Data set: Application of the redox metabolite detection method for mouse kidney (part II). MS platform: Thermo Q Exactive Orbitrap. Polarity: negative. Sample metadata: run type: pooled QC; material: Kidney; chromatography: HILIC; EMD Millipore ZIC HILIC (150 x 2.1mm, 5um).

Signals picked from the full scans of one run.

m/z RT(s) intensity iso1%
100.986 15 2.0e6 -
91.022 54 9.8e5 -
100.986 61 2.1e6 -
122.967 61 9.8e5 -
91.022 96 1.0e6 -
100.986 97 2.2e6 -
94.981 103 7.1e6 -
747.520 105 4.0e6 48
810.532 105 3.3e6 50
865.507 105 3.2e6 67
834.532 105 1.2e6 59
817.506 105 1.0e6 49
465.304 105 9.7e5 29
885.554 106 2.0e6 55
782.502 106 1.4e6 44
459.294 106 1.4e6 28
404.761 106 1.2e6 35
461.249 106 9.8e5 40
325.184 109 3.0e6 21
311.168 109 2.8e6 17
339.200 109 1.7e6 -
293.179 109 1.6e6 12
764.528 109 1.4e6 -
866.560 111 7.3e6 53
852.581 111 5.4e6 51
534.488 111 1.2e6 42
738.510 111 1.2e6 55
762.512 111 1.1e6 42
298.943 112 3.7e6 5
329.248 112 2.7e6 29
309.280 112 1.0e6 23
281.248 112 4.0e7 19
327.233 112 2.7e7 25
283.264 112 2.5e7 19
265.147 112 7.0e6 14
305.248 112 3.2e6 24
842.560 112 3.1e6 -
818.559 112 2.5e6 -
820.573 112 1.4e6 44
307.264 112 1.2e6 23
269.248 112 1.2e6 20
844.574 112 1.1e6 -
303.233 113 2.3e7 23
255.233 113 8.4e7 18
279.233 113 3.0e7 19
301.217 113 2.1e6 18
766.543 113 1.4e6 52
253.217 115 8.8e6 17
277.217 115 2.6e6 -
333.013 115 2.1e6 15
843.564 115 1.6e6 -
819.562 115 1.2e6 -
422.996 116 2.9e7 18
379.006 116 1.1e7 16
374.245 116 3.4e6 22
350.975 116 2.0e6 16
237.186 116 1.4e6 20
408.981 116 1.5e7 20
364.991 116 6.2e6 11
227.201 116 4.7e6 18
153.997 116 2.1e6 -
318.998 116 1.4e6 11
794.559 116 1.1e6 48
242.013 116 1.1e6 -
225.186 116 1.0e6 25
226.018 118 3.9e6 11
761.550 118 1.2e6 47
212.002 118 1.1e6 -
619.291 120 1.5e6 36
599.320 121 2.6e6 36
763.565 121 2.6e6 41
524.278 122 2.5e6 31
500.278 124 1.2e6 33
230.997 126 7.3e6 9
480.309 126 1.4e6 24
604.326 126 1.1e6 -
437.267 126 9.9e5 -
201.023 126 5.4e6 9
157.123 126 4.3e6 9
628.327 126 1.2e6 -
582.342 128 2.7e6 32
556.326 128 2.5e7 28
171.139 128 1.6e7 10
584.357 128 9.1e6 29
580.326 128 4.5e6 28
409.236 128 3.3e6 24
321.044 128 2.3e6 15
452.278 128 1.8e6 25
165.041 129 1.3e6 -
143.108 131 4.4e6 9
542.346 131 1.1e6 29
129.092 138 1.6e6 -
135.971 138 1.2e6 -
186.113 138 1.0e6 11
153.019 140 1.4e6 8
216.124 143 1.4e6 15
172.098 145 1.3e7 8
125.988 145 2.2e6 6
135.056 147 2.1e7 7
414.096 147 1.8e7 19
155.986 147 1.0e7 7
204.066 147 4.5e6 16
115.076 147 4.5e6 8
254.697 147 4.4e6 24
199.976 147 3.9e6 6
428.112 147 3.7e6 23
309.101 147 1.9e6 17
344.035 147 1.5e6 -
192.012 147 1.4e6 -
171.103 147 9.7e5 12
170.082 148 1.5e6 -
165.067 148 1.3e6 -
237.052 148 1.3e6 15
172.991 151 3.1e6 6
381.981 156 2.3e6 15
222.026 156 1.5e6 -
100.986 159 1.9e6 -
185.009 160 1.9e6 10
91.022 162 1.1e6 -
100.985 166 1.9e6 -
158.082 166 1.9e6 -
170.001 166 1.7e6 9
192.066 166 1.6e6 11
91.022 166 1.2e6 -
147.020 170 1.0e6 -
188.986 172 1.8e6 7
180.988 172 1.6e6 -
428.112 172 1.5e6 21
246.992 173 1.1e6 -
121.029 178 1.7e6 -
144.030 178 1.5e6 6
297.098 178 1.1e6 -
147.020 178 1.1e6 -
178.051 179 5.0e6 11
157.014 181 1.1e7 6
120.999 181 7.7e6 7
178.992 182 3.6e7 -
148.994 182 2.6e7 8
193.008 182 4.2e6 -
319.140 182 1.1e6 17
100.986 184 2.0e6 -
117.056 185 1.5e6 -
94.981 187 7.8e6 -
179.995 187 2.8e6 -
381.970 187 1.7e6 16
121.041 188 5.2e6 -
100.986 188 1.8e6 -
135.971 188 1.4e6 -
117.056 191 1.9e6 -
154.963 193 1.9e6 -
121.041 194 6.8e6 -
146.028 194 1.6e6 -
274.984 194 1.6e6 -
458.909 194 1.5e6 -
215.020 194 1.0e6 -
365.975 196 5.8e6 15
187.025 196 2.9e6 8
410.960 196 2.8e6 15
147.020 196 1.1e6 15
135.971 197 1.5e6 -
404.193 197 1.2e6 20
222.982 198 7.3e6 9
144.067 198 4.0e6 9
446.971 200 4.3e6 19
110.991 200 2.5e6 -
126.968 200 2.3e6 -
134.047 200 1.1e6 -
426.937 204 8.1e7 16
292.964 204 1.1e6 12
154.963 207 7.6e6 -
126.968 207 2.9e6 -
184.961 209 3.1e7 7
139.989 209 1.0e6 -
140.981 210 1.4e6 -
230.946 210 1.0e6 -
110.991 212 6.9e6 4
212.965 212 1.3e6 -
122.991 213 1.7e7 -
228.951 216 8.8e6 -
91.022 216 1.1e6 -
139.989 217 9.3e6 -
186.012 217 1.4e6 -
122.991 220 3.5e7 -
167.005 220 1.9e6 -
260.993 220 1.6e6 -
185.009 222 1.1e7 -
139.985 222 1.4e6 -
214.987 222 1.1e6 -
394.944 223 5.6e6 -
259.970 223 1.6e6 -
258.007 223 1.5e6 -
394.923 223 1.5e6 -
258.019 223 1.4e6 -
258.998 225 1.8e6 -
273.968 225 1.4e6 -
122.991 226 4.9e7 -
394.986 226 8.2e6 -
170.995 226 5.9e6 -
153.989 226 1.5e6 -
325.184 226 1.3e6 -
